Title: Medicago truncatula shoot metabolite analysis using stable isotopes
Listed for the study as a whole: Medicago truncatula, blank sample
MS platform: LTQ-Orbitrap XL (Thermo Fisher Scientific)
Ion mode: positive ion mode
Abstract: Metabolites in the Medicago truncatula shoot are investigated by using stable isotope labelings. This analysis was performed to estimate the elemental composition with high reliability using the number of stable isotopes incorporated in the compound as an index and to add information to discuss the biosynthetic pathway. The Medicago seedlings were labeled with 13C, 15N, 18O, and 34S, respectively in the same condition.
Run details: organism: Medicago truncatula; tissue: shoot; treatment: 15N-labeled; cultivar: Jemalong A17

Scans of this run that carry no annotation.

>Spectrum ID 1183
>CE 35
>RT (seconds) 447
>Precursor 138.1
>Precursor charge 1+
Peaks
117.2=100,
138.1=85,
126.0=71,
119.9=32,
110.1=22,
91.1=20,
94.1=16,
97.0=14,
92.0=13,
109.0=12
END

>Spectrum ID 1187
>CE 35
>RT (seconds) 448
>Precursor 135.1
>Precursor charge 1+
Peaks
89.0=100,
116.9=13
END

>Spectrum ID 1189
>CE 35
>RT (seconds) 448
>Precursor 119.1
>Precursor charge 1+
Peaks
73.0=100
END

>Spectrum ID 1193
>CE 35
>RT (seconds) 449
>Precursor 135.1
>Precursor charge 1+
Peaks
89.0=100,
117.0=14
END

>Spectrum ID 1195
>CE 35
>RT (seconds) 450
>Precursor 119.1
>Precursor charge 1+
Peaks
73.0=100
END

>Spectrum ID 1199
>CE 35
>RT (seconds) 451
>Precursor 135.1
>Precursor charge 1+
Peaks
88.9=100,
116.9=13
END

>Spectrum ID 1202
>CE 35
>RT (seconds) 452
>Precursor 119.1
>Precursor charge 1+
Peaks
73.0=100
END

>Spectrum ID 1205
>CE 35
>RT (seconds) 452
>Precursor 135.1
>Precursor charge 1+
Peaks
89.0=100,
117.0=11
END

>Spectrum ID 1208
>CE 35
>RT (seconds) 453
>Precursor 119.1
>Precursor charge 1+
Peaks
73.0=100
END

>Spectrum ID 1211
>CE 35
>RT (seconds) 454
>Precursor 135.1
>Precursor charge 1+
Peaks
89.0=100,
116.9=12
END

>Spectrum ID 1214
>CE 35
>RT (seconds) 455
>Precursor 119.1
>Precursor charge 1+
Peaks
73.0=100
END

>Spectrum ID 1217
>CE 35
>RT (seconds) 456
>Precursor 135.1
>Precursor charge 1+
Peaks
88.9=100,
117.0=13
END

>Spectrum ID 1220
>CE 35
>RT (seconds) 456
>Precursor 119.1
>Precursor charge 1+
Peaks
73.0=100,
101.0=4
END

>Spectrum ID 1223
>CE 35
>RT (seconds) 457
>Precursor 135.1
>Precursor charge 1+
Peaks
89.0=100,
116.9=14
END

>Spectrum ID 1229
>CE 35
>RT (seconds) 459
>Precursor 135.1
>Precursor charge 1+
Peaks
89.0=100,
117.0=12
END

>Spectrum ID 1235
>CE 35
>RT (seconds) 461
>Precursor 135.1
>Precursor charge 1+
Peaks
88.9=100,
117.0=13
END

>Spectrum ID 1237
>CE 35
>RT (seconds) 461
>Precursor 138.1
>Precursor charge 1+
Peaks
117.1=100,
125.9=80,
138.1=52,
120.0=52,
121.2=32,
110.1=22,
94.0=18,
91.1=16,
115.1=14,
106.1=14
END

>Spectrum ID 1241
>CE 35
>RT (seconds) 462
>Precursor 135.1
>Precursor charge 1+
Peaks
89.0=100,
117.0=14
END

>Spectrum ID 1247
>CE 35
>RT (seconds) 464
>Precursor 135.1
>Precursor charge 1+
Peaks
89.0=100,
117.0=12
END

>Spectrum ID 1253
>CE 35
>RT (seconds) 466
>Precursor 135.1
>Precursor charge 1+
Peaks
88.9=100,
117.0=12
END

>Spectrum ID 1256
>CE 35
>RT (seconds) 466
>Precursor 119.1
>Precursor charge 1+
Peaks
73.0=100,
101.0=4
END

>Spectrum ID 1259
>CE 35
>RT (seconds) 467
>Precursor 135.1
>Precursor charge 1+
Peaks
89.0=100,
117.0=12
END

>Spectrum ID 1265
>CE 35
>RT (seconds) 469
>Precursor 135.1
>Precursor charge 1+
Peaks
89.0=100,
117.0=12
END

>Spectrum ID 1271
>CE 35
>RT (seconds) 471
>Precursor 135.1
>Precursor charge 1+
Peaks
89.0=100,
117.0=13
END

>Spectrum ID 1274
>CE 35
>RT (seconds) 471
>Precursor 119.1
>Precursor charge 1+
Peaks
73.0=100,
100.9=4
END

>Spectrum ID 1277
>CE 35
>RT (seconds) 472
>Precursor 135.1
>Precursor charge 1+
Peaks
89.0=100,
117.0=12
END

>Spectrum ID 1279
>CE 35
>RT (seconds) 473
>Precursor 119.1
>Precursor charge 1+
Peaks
73.0=100
END

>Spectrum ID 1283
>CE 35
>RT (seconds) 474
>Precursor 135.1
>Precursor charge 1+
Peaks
89.0=100,
117.0=12
END

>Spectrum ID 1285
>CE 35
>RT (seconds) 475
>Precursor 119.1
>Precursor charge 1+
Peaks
72.9=100
END

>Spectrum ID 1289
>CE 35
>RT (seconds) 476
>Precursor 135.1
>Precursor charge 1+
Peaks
89.0=100,
117.0=12
END

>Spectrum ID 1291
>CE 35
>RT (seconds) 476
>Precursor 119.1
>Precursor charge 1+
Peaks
73.0=100
END

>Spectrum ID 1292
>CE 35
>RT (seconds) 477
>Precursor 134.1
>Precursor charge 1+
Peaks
87.9=100,
116.0=8
END

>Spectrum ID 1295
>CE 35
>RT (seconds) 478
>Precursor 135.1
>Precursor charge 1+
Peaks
89.0=100,
117.0=12
END

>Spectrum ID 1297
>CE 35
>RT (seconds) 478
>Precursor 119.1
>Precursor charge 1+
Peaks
73.0=100
END

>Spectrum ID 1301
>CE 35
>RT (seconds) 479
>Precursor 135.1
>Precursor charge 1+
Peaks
89.0=100,
117.0=11
END

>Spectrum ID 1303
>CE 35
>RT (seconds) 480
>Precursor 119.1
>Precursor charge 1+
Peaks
73.0=100
END

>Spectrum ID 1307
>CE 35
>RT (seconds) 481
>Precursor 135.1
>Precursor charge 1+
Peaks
89.0=100,
117.0=13
END

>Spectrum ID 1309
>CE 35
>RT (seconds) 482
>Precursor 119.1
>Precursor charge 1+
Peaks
73.0=100
END

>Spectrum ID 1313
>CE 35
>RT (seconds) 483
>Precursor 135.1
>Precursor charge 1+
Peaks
89.0=100,
117.0=12
END

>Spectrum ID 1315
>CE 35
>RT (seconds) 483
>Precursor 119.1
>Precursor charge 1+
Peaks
73.0=100
END

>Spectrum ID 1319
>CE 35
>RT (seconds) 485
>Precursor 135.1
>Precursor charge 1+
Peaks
89.0=100,
117.0=12,
106.9=5
END

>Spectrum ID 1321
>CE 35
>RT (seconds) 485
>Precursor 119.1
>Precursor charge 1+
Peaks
73.0=100
END

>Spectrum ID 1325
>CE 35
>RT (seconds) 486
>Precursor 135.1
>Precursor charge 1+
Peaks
89.0=100,
117.0=13
END

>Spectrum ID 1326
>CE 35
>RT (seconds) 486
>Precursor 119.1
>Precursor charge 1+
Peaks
72.9=100
END

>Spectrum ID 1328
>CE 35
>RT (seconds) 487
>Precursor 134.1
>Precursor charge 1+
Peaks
88.0=100,
116.0=9
END

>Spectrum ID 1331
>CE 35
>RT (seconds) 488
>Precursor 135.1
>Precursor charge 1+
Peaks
88.9=100,
117.0=11
END

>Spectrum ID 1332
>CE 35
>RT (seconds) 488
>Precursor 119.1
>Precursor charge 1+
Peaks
73.0=100
END

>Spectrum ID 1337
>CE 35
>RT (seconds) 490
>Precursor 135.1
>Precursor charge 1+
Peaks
89.0=100,
117.0=13,
75.1=5,
107.1=4
END

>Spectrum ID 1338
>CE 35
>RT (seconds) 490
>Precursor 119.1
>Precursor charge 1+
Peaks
72.9=100
END

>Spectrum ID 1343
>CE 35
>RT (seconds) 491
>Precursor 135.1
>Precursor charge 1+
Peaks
89.0=100,
116.9=13,
107.0=4
END

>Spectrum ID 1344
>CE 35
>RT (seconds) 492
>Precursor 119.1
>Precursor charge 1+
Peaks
73.0=100
END

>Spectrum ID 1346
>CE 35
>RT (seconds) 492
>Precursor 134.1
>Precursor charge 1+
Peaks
87.9=100,
116.0=10
END

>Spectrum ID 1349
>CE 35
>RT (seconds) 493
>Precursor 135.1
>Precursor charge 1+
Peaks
89.0=100,
116.9=12,
107.1=5
END

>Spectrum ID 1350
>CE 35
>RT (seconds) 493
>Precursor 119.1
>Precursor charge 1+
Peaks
73.0=100
END

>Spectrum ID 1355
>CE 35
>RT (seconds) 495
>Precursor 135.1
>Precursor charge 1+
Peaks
89.0=100,
117.0=14,
107.0=4
END

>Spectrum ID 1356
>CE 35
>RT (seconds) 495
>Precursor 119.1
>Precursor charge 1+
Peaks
73.0=100
END

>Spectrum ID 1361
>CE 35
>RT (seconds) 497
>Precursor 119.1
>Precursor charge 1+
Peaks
73.0=100
END

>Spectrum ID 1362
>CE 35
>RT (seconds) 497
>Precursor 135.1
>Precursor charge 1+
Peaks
89.0=100,
116.9=12,
107.0=6
END

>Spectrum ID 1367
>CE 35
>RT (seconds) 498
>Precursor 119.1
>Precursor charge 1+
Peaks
73.0=100
END

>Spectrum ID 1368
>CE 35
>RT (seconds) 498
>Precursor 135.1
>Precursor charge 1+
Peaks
88.9=100,
117.0=13,
107.1=4
END
